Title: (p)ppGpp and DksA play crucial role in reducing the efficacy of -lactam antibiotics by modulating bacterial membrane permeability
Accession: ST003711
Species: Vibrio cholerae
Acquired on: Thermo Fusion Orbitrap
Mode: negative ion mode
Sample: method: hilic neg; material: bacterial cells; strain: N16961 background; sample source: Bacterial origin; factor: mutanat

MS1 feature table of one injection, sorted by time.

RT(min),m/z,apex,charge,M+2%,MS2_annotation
0.08,132.8677,2.4e5,-,-,
0.08,134.8647,1.3e5,-,-,
0.08,134.8659,8.1e4,-,-,
0.26,160.8419,2.1e5,1,98,
0.26,164.8360,6.4e4,-,-,
0.82,116.9284,1.4e5,-,-,
0.85,666.0600,4.4e5,1,10,
0.85,255.8222,5.8e4,-,-,
0.88,473.2826,1.3e6,1,4,C28H42O4P-
0.88,337.2057,3.1e5,1,-,
0.88,423.1614,1.3e5,1,8,
0.88,437.1769,1.0e5,1,-,
0.88,321.2109,9.0e4,-,-,
0.88,363.1249,5.4e4,-,-,
0.91,339.2000,1.8e7,1,4,
0.91,325.1844,1.7e7,1,4,
0.91,265.1481,1.5e7,1,4,C12H26O4S [M-H]-
0.91,311.1689,8.3e6,1,4,
0.91,293.1794,3.5e6,1,4,C14H29O4S-
0.91,309.1744,1.4e6,1,-,
0.91,485.2825,1.4e6,1,5,
0.91,353.2003,6.7e5,1,5,
0.91,353.2154,2.6e5,1,-,
0.91,397.2265,2.6e5,1,-,
0.91,381.2317,1.2e5,1,-,
0.91,337.1845,1.1e5,1,-,
0.91,409.1457,6.8e4,1,-,
0.94,297.1531,2.0e6,1,4,C16H25O3S-
0.94,275.1688,6.4e5,1,-,C14H27O3S-
0.94,441.2527,9.6e4,1,-,
0.94,323.1690,7.3e4,-,-,
0.97,719.4869,1.2e7,1,10,PG 32:1; C38H73O10P [M-H]-
0.97,745.5025,4.9e6,1,21,PG 34:2; C40H75O10P [M-H]-
0.97,717.4717,3.2e6,1,-,PG 32:2; C38H71O10P [M-H]-
0.97,773.5341,2.4e5,1,12,PG 36:2; C42H79O10P [M-H]-
0.97,759.5185,7.5e4,1,-,
1.00,693.4714,1.9e6,1,8,
1.00,691.4559,8.2e5,1,-,PG 30:1; C36H69O10P [M-H]-
1.00,351.2905,5.9e5,1,-,C22H39O3-
1.00,665.4402,1.3e5,1,-,PG 28:0; C34H67O10P [M-H]-
1.00,574.4229,1.2e5,1,-,
1.00,616.4698,1.1e5,-,-,
1.00,250.1451,8.7e4,-,-,
1.00,735.4824,8.1e4,-,-,
1.00,817.4647,7.3e4,1,-,
1.00,689.4402,6.6e4,-,-,
1.03,112.9854,7.6e6,1,-,
1.03,68.9955,6.9e5,-,-,
1.03,323.2593,4.7e5,1,-,C20H35O3-
1.03,443.2474,4.0e5,-,-,
1.03,588.4384,1.9e5,1,-,
1.03,485.0688,1.6e5,-,-,
1.03,239.1289,1.4e5,-,-,
1.03,311.2956,7.7e4,-,-,
1.03,295.2644,6.8e4,-,-,
1.03,337.2749,6.3e4,-,-,
1.05,255.2330,2.3e7,1,1,
1.05,253.2175,1.5e7,1,-,
1.05,283.2643,6.9e6,1,2,
1.05,281.2487,5.1e6,1,-,
1.05,630.4855,8.4e5,1,-,
1.05,390.2399,7.3e5,1,-,
1.05,241.2174,4.4e5,1,-,C15H29O2-
1.05,251.2019,4.3e5,-,-,
1.05,126.9048,3.8e5,-,-,
1.05,264.9345,3.2e5,-,-,
1.05,297.2436,3.1e5,1,-,
1.05,269.2487,2.6e5,1,-,
1.05,329.0470,2.6e5,-,-,
1.05,353.2100,2.4e5,-,-,
1.05,658.5169,2.2e5,-,-,
1.05,279.2331,1.9e5,-,-,
1.05,351.1944,1.5e5,-,-,
1.05,205.1598,1.4e5,1,-,
1.05,295.2280,1.2e5,1,-,
1.05,543.2962,1.0e5,-,-,
1.05,291.1966,1.0e5,-,-,
1.05,267.2331,1.0e5,-,-,
1.05,339.1944,9.9e4,-,-,
1.05,313.0786,9.8e4,-,-,
1.05,301.2385,9.2e4,-,-,
1.05,389.0683,8.5e4,-,-,
1.05,297.0473,7.6e4,-,-,
1.05,210.9626,7.0e4,-,-,
1.05,645.4503,5.4e4,1,-,
1.08,227.2017,3.6e7,1,1,
1.08,374.2451,3.2e7,1,2,C21H32N3O3-
1.08,434.2661,3.2e7,1,3,
1.08,420.2505,6.4e6,1,2,
1.08,389.2909,6.3e6,1,2,
1.08,417.3223,3.3e6,1,3,C23H45O6-
1.08,269.2124,2.6e6,1,-,
1.08,602.4539,2.1e6,1,7,
1.08,417.2510,2.1e6,1,-,
1.08,410.2217,1.9e6,1,31,
1.08,137.0242,9.5e5,1,-,
1.08,375.2749,7.7e5,1,-,
1.08,403.3066,5.2e5,1,-,
1.08,628.4697,5.2e5,1,-,
1.08,325.1788,5.0e5,1,-,
1.08,749.4974,4.3e5,1,-,
1.08,365.2467,4.1e5,-,-,
1.08,225.1862,3.7e5,-,-,
1.08,785.4744,3.1e5,1,30,
1.08,361.1874,3.0e5,-,-,
1.08,233.1547,3.0e5,1,-,
1.08,271.2280,3.0e5,1,-,
1.08,301.1662,2.8e5,-,-,
1.08,809.5184,2.4e5,-,-,
1.08,372.2758,2.2e5,-,-,
1.08,393.2779,2.1e5,-,-,
1.08,213.1861,1.9e5,-,-,
1.08,400.3070,1.9e5,-,-,
1.08,311.1632,1.6e5,-,-,
1.08,347.1716,1.3e5,-,-,
1.08,267.1968,1.1e5,-,-,
1.08,273.2073,1.0e5,-,-,
1.08,367.2438,9.6e4,-,-,
1.08,408.2062,9.3e4,-,-,
1.08,223.1704,8.4e4,-,-,
1.08,239.2018,8.2e4,-,-,
1.08,211.1340,8.2e4,-,-,
1.08,247.1706,8.1e4,-,-,
1.08,395.2749,8.0e4,-,-,
1.08,309.2048,7.1e4,-,-,
1.11,473.2181,5.2e6,1,5,
1.11,459.2025,8.1e5,1,-,
1.11,199.1704,7.8e5,1,-,
1.11,239.0597,6.4e5,-,-,C8H15O6S-
1.11,241.1810,6.0e5,1,-,
1.11,197.1547,4.4e5,-,-,
1.11,293.1759,4.3e5,1,-,
1.11,456.2028,2.8e5,-,-,
1.11,449.1737,2.7e5,-,-,
1.11,223.0285,2.0e5,-,-,
1.11,243.1967,1.8e5,-,-,
1.11,361.2599,1.4e5,-,-,
1.11,179.0713,1.1e5,-,-,
1.11,240.0593,1.0e5,-,-,
1.11,515.2652,1.0e5,-,-,
1.11,575.2864,9.1e4,-,-,
1.11,108.9018,8.7e4,-,-,
1.11,241.0567,7.7e4,-,-,
1.11,299.2592,7.3e4,1,-,
1.11,559.2913,5.9e4,-,-,
1.11,185.1546,5.6e4,-,-,
1.11,247.0441,5.6e4,-,-,
1.14,171.1390,2.4e5,-,-,
1.14,215.1653,2.2e5,-,-,
1.14,445.1996,1.6e5,-,-,
1.14,270.2076,1.2e5,-,-,
1.14,152.0352,1.2e5,-,-,
1.14,82.9539,9.4e4,-,-,
1.14,431.1842,8.6e4,-,-,
1.14,261.0671,6.0e4,-,-,
1.17,437.2406,5.1e5,1,-,
1.17,165.0408,4.1e5,-,-,
1.17,157.1233,3.8e5,1,-,
1.17,151.0399,3.3e5,-,-,
1.17,233.0463,1.9e5,-,-,
1.17,110.9578,1.9e5,-,-,
1.17,183.1026,1.8e5,-,-,
1.17,213.1497,1.3e5,-,-,
1.17,225.0621,1.2e5,-,-,
1.17,489.2130,9.5e4,1,-,
1.17,267.1140,5.9e4,-,-,
1.20,483.2730,1.2e6,1,4,LPG 16:0; C22H45O9P [M-H]-
1.20,481.2574,8.9e5,1,-,LPG 16:1; C22H43O9P [M-H]-
1.20,129.0556,5.1e5,1,-,
1.20,509.2886,4.2e5,1,-,
1.20,162.9398,3.5e5,-,-,
1.20,146.9658,2.6e5,-,-,
1.20,134.8945,2.1e5,-,-,
1.20,197.8079,2.0e5,-,-,
1.20,253.1447,1.9e5,-,-,C14H21O4-
1.20,144.0453,1.4e5,-,-,
1.20,195.8108,1.3e5,-,-,
1.20,135.9208,1.2e5,-,-,
1.20,163.0763,1.1e5,-,-,
1.20,199.8050,9.3e4,-,-,
1.20,788.5091,7.1e4,-,-,
1.20,136.8916,6.7e4,-,-,
1.20,445.1871,6.1e4,-,-,
1.20,505.2082,6.0e4,-,-,
1.23,115.0035,1.2e5,-,-,
1.23,146.0246,1.2e5,-,-,
1.23,844.5182,8.3e4,-,-,
1.23,187.1339,7.5e4,-,-,
1.26,746.4977,7.3e4,-,-,
1.26,129.0919,6.5e4,-,-,
1.29,714.5084,4.0e6,1,11,PE 34:2; C39H74NO8P [M-H]-
1.29,115.0399,2.5e5,-,-,
1.29,728.5240,1.1e5,1,-,PE 35:2; C40H76NO8P [M-H]-
1.29,285.1263,9.8e4,-,-,
1.29,149.0607,7.6e4,-,-,
1.32,688.4924,6.8e6,1,9,
1.32,686.4773,3.1e6,1,-,
1.32,660.4615,1.1e6,1,-,
1.32,662.4774,8.9e5,1,8,
1.32,348.2757,3.2e5,-,-,
1.32,211.0105,2.5e5,-,-,
1.32,309.1016,2.1e5,-,-,C12H21O7S-
1.32,242.1763,1.8e5,-,-,C13H24NO3-
1.32,171.1026,1.4e5,-,-,
1.32,658.4460,1.3e5,1,-,PE 30:2; C35H66NO8P [M-H]-
1.32,115.0763,1.1e5,-,-,
1.32,634.4460,9.8e4,1,-,
1.32,165.0556,8.1e4,-,-,
1.32,145.0869,6.1e4,-,-,
1.32,632.4301,5.9e4,1,-,
1.35,450.2628,8.6e5,1,-,LPE 16:1; C21H42NO7P [M-H]-
1.35,452.2784,5.7e5,1,-,
1.35,121.0293,4.6e5,1,-,
1.35,297.1345,3.9e5,1,-,C15H21O6-
1.35,478.2941,3.5e5,1,-,LPE 18:1; C23H46NO7P [M-H]-
1.35,422.3278,3.2e5,-,-,C25H44NO4-
1.35,333.1112,2.2e5,-,-,
1.35,357.1557,1.8e5,-,-,C17H25O8-
1.35,229.0289,1.2e5,-,-,
1.35,131.0712,1.2e5,-,-,
1.35,127.0399,9.6e4,-,-,
1.35,424.2471,9.4e4,-,-,
1.35,343.1400,9.0e4,-,-,
1.35,167.0349,8.4e4,-,-,
1.35,704.4878,6.6e4,1,-,
1.35,362.2469,5.9e4,-,-,
1.35,362.2218,5.3e4,-,-,
1.38,384.2506,1.1e6,1,-,C19H34N3O5-
1.38,398.2662,9.5e5,1,2,C20H36N3O5-
1.38,497.3347,3.3e5,1,-,
1.38,511.3503,2.6e5,1,4,
1.38,610.4189,6.5e4,1,-,
1.38,381.2509,5.3e4,-,-,
1.41,487.3059,1.3e6,1,31,
1.41,271.1665,8.7e5,1,1,
1.41,600.3901,5.4e5,1,31,
1.41,418.1713,1.7e5,1,96,
1.41,531.2554,1.2e5,1,91,
1.41,149.0277,1.1e5,-,-,
1.41,217.0031,9.7e4,1,-,
1.41,338.2452,9.2e4,-,-,
1.41,624.4345,7.4e4,1,-,
1.44,374.2218,2.4e6,1,30,
1.44,285.1822,8.7e5,1,1,C14H25N2O4-
1.44,261.1377,8.5e5,1,30,
1.44,514.3248,1.4e5,1,4,
1.44,225.1609,1.1e5,1,-,
1.47,142.9751,2.9e5,1,-,
1.47,401.2407,2.1e5,1,-,
1.47,87.0086,1.1e5,-,-,
1.47,127.0011,7.8e4,-,-,
1.50,137.0243,5.7e4,1,-,
1.55,147.0661,1.5e5,1,-,C6H11O4-
1.55,128.9594,7.8e4,-,-,
1.55,118.9306,7.3e4,-,-,
1.55,132.9463,5.5e4,-,-,
1.58,125.0355,9.4e4,-,-,
1.61,255.8222,9.5e4,-,-,
1.61,257.8193,9.1e4,-,-,
1.64,116.9284,1.3e5,-,-,
1.64,334.6942,1.1e5,-,-,
1.64,197.8079,9.9e4,-,-,
1.64,195.8108,7.7e4,-,-,
1.64,406.6297,6.0e4,-,-,
1.64,316.7230,5.9e4,-,-,
1.64,408.6269,5.6e4,-,-,
1.67,134.8945,4.7e5,-,-,
1.67,160.8419,2.0e5,1,96,
1.67,92.9278,1.6e5,-,-,
1.67,332.6970,1.4e5,-,-,
1.67,258.7644,1.4e5,-,-,
1.67,136.8916,1.4e5,-,-,
1.67,182.8345,1.1e5,-,-,
1.67,256.7672,9.3e4,-,-,
1.67,164.8394,7.3e4,-,-,
1.67,260.7616,7.3e4,-,-,
1.67,330.6999,7.1e4,-,-,
1.67,164.8361,6.0e4,-,-,
1.70,184.8315,1.0e5,-,-,
1.70,220.9710,8.5e4,-,-,
1.70,110.8998,5.4e4,-,-,
1.73,108.9018,9.5e5,-,-,
1.73,110.8988,6.5e5,-,-,
1.76,112.8959,1.1e5,-,-,
1.76,309.0843,1.1e5,1,-,C12H13N4O6-
1.82,111.0198,6.9e5,1,-,
1.85,182.0225,5.9e4,-,-,
1.88,165.0192,3.8e5,1,-,C8H5O4-
2.09,298.0701,5.9e4,-,-,
2.15,450.2629,5.6e4,-,-,LPE 16:1; C21H42NO7P [M-H]-
2.18,980.6801,5.7e4,1,-,
2.24,70.9459,5.0e5,-,-,
2.24,142.9728,4.3e5,-,-,
2.24,72.9429,4.2e5,-,-,
2.24,87.9724,2.4e5,-,-,
2.24,125.9462,1.6e5,-,-,
2.24,123.9491,1.6e5,-,-,
2.24,89.9695,1.5e5,-,-,
2.24,197.9732,1.2e5,-,-,
2.24,462.9896,9.9e4,-,-,
2.24,836.6753,8.9e4,1,93,
2.24,840.0038,8.6e4,1,17,
2.24,74.9400,7.5e4,-,-,
2.24,409.9863,7.2e4,-,-,
2.24,838.5057,7.1e4,2,-,
2.24,127.9432,5.9e4,-,-,
2.24,499.6565,5.8e4,-,-,
2.24,106.9226,5.6e4,-,-,
2.26,836.0096,1.1e5,-,-,
2.26,695.9988,7.0e4,1,-,
2.26,835.3442,5.4e4,-,-,
2.29,410.2219,2.3e5,1,31,
2.29,325.1845,1.3e5,1,-,
2.29,339.2001,9.8e4,-,-,
2.29,695.3332,8.4e4,1,59,
2.29,265.1481,7.9e4,-,-,
2.29,311.1688,7.7e4,1,-,C17H27O3S-
2.29,498.9908,6.8e4,-,-,
2.32,694.6674,8.2e4,1,86,
2.32,693.3361,5.9e4,-,-,
2.35,140.9757,4.6e5,-,-,
2.35,195.9761,2.2e5,-,-,
2.35,838.0065,1.6e5,1,-,
2.35,144.9698,1.4e5,-,-,
2.35,80.9747,1.4e5,-,-,
2.35,94.9903,9.4e4,-,-,
2.35,837.3409,8.8e4,1,77,
2.35,694.0018,7.2e4,1,-,
2.35,82.9717,7.1e4,-,-,
2.35,356.9831,6.4e4,-,-,
2.35,836.5088,6.3e4,2,-,
2.35,330.4814,5.8e4,-,-,
2.35,354.9860,5.4e4,-,-,
2.38,193.9791,1.8e5,-,-,
2.38,329.4829,7.7e4,-,-,
2.38,328.4844,6.9e4,-,-,
2.38,301.9828,6.7e4,-,-,
2.38,464.9866,6.1e4,-,-,
2.38,303.9798,5.9e4,-,-,
2.38,248.9795,5.4e4,-,-,
2.41,117.0192,2.1e5,1,-,C4H5O4-
2.44,101.0242,5.9e5,1,-,C4H5O3-
2.44,241.1195,9.4e4,-,-,
2.44,144.0301,7.9e4,-,-,
2.44,116.0351,6.9e4,-,-,
2.44,115.0399,5.6e4,-,-,
2.47,257.0435,7.0e5,1,33,
2.47,360.0718,5.5e5,1,33,C12H15ClN5O6-
2.47,324.0951,5.1e5,1,-,C12H14N5O6-
2.47,136.8915,1.7e5,-,-,
2.47,115.0035,1.6e5,1,-,
2.47,94.9249,1.4e5,-,-,
2.47,162.8422,1.0e5,-,-,
2.47,164.8394,9.8e4,-,-,
2.47,220.9710,7.6e4,-,-,
2.47,129.0556,7.0e4,-,-,
2.47,130.8891,5.3e4,-,-,
2.50,135.0311,1.1e6,1,-,C5H3N4O-
2.50,279.0391,1.1e6,1,33,
2.50,134.8945,5.2e5,-,-,
2.50,134.0471,1.4e5,-,-,
2.50,332.6970,1.3e5,-,-,
2.50,258.7643,1.2e5,-,-,
2.50,171.0078,1.2e5,-,-,
2.50,184.8315,9.9e4,-,-,
2.50,182.8345,9.6e4,-,-,
2.50,334.6942,8.6e4,-,-,
2.50,256.7672,8.2e4,-,-,
2.50,164.8361,7.8e4,-,-,
2.50,330.6998,6.6e4,-,-,
2.50,260.7615,6.1e4,-,-,
2.50,135.8946,6.0e4,-,-,
2.53,122.0246,6.1e6,1,-,
2.53,160.8419,2.6e5,-,-,
2.53,162.8390,2.5e5,-,-,
2.53,133.0505,1.4e5,-,-,
2.53,116.9284,1.2e5,-,-,
2.53,110.9756,1.1e5,-,-,
2.53,195.9573,8.4e4,-,-,
2.53,80.9650,8.1e4,-,-,
2.53,229.1558,7.3e4,-,-,
2.53,220.0018,6.0e4,-,-,
2.53,320.8703,5.7e4,-,-,
2.56,302.0663,3.1e5,-,-,
2.56,243.0624,1.8e5,1,-,
2.56,282.8965,5.6e4,-,-,
2.59,145.0505,2.1e6,1,1,C6H9O4-
2.59,127.0399,1.1e5,-,-,
2.59,304.0634,1.0e5,1,61,
2.59,197.8079,9.8e4,-,-,
2.59,101.0606,8.1e4,-,-,C5H9O2-
2.59,195.8108,8.0e4,-,-,
2.59,232.0827,5.8e4,-,-,
2.62,155.0097,5.8e5,1,2,C5H3N2O4-
2.62,111.0198,4.1e5,1,4,
2.65,89.0242,5.1e6,1,-,
2.65,162.9569,1.4e5,-,-,
2.65,187.0014,6.4e4,-,-,
2.68,329.1104,9.9e4,1,-,
2.68,217.0120,9.1e4,-,-,
